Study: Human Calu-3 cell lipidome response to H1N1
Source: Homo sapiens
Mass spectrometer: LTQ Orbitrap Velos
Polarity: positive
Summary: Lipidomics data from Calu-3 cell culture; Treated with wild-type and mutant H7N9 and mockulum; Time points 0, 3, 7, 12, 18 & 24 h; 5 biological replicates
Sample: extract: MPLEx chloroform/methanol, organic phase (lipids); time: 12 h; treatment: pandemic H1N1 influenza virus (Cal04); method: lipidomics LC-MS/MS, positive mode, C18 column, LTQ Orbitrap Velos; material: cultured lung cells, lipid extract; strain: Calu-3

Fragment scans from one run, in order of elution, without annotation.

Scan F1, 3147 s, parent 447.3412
m/z (Th): 85.1206, 99.9494, 141.1264, 184.0872, 289.1848, 307.1514, 335.0362, 335.8959, 375.2961, 388.2627, 389.2095, 411.2729, 429.3052, 431.0647
Abundance: 6, 5, 63, 5, 100, 59, 9, 6, 15, 9, 5, 10, 31, 90

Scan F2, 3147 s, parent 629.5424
m/z (Th): 91.0531, 93.0687, 95.0844, 97.1000, 107.0841, 109.0998, 121.0996, 123.1152, 135.1150, 137.1306, 149.1302, 163.1460, 341.3005, 629.5416
Abundance: 12, 33, 66, 24, 24, 42, 38, 27, 22, 11, 11, 12, 59, 100

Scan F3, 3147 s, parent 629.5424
m/z (Th): 271.1713, 339.2570, 341.2709, 342.2827, 343.3029, 345.2269, 395.3610, 573.4089
Abundance: 6, 16, 100, 9, 6, 11, 2, 2

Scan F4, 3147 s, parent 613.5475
m/z (Th): 157.0187, 199.0249, 203.1111, 253.2712, 255.1721, 256.2888, 269.1464, 283.2945, 284.2366, 287.2451, 309.2194, 327.3900, 343.2558, 613.5461
Abundance: 11, 11, 27, 12, 10, 16, 100, 11, 12, 21, 27, 14, 13, 61

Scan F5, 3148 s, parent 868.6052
m/z (Th): 258.1256, 611.5860, 612.3862, 661.6321, 683.7158, 688.7847, 745.5247, 767.6923, 781.6901, 808.5675, 809.7122, 812.5122, 824.3403, 850.8684
Abundance: 53, 26, 23, 18, 29, 18, 24, 27, 40, 31, 45, 18, 19, 100

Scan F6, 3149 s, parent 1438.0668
m/z (Th): 704.7526, 706.5269, 707.4073, 720.5594, 730.5929, 732.5637, 733.6357, 746.5684, 889.5884, 915.6128, 916.7488, 917.7472, 1379.0851
Abundance: 3, 89, 4, 15, 2, 100, 3, 16, 6, 7, 3, 3, 3

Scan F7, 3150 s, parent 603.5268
m/z (Th): 163.1564, 165.1452, 245.2475, 247.2561, 263.1902, 265.3133, 267.2432, 301.3258, 319.2475, 321.3239, 339.3180, 341.2918, 529.6202, 547.6539
Abundance: 13, 8, 10, 21, 43, 100, 22, 9, 65, 19, 15, 34, 28, 17

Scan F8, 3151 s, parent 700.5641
m/z (Th): 184.0708, 252.2651, 264.2647, 282.2751, 502.4919, 520.5020
Abundance: 11, 9, 100, 12, 3, 7

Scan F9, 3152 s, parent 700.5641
m/z (Th): 520.6398, 538.6536, 640.7865, 641.5535, 642.6214, 682.5820, 683.6533
Abundance: 15, 12, 2, 6, 8, 100, 7

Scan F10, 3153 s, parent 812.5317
m/z (Th): 184.0374, 207.9153, 209.9581, 510.4864, 527.4816, 573.7227, 605.6364, 627.6084, 714.6302, 753.6338, 754.5184, 769.3816, 785.6658, 794.7184
Abundance: 32, 35, 12, 14, 11, 12, 19, 66, 90, 50, 9, 13, 9, 100

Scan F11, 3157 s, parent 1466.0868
m/z (Th): 732.6500, 733.6189, 734.5936, 746.6095, 747.6132, 748.6719, 915.6545, 916.6791, 1406.1552, 1407.2000
Abundance: 93, 100, 21, 13, 14, 3, 5, 6, 4, 2

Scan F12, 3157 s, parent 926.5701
m/z (Th): 265.1609, 283.1387, 363.4014, 500.3382, 665.7321, 666.5667, 671.5077, 685.4375, 732.7451, 764.6338, 770.2845, 773.6036, 894.6353, 907.9087
Abundance: 26, 100, 24, 26, 30, 94, 22, 36, 70, 26, 27, 25, 36, 23
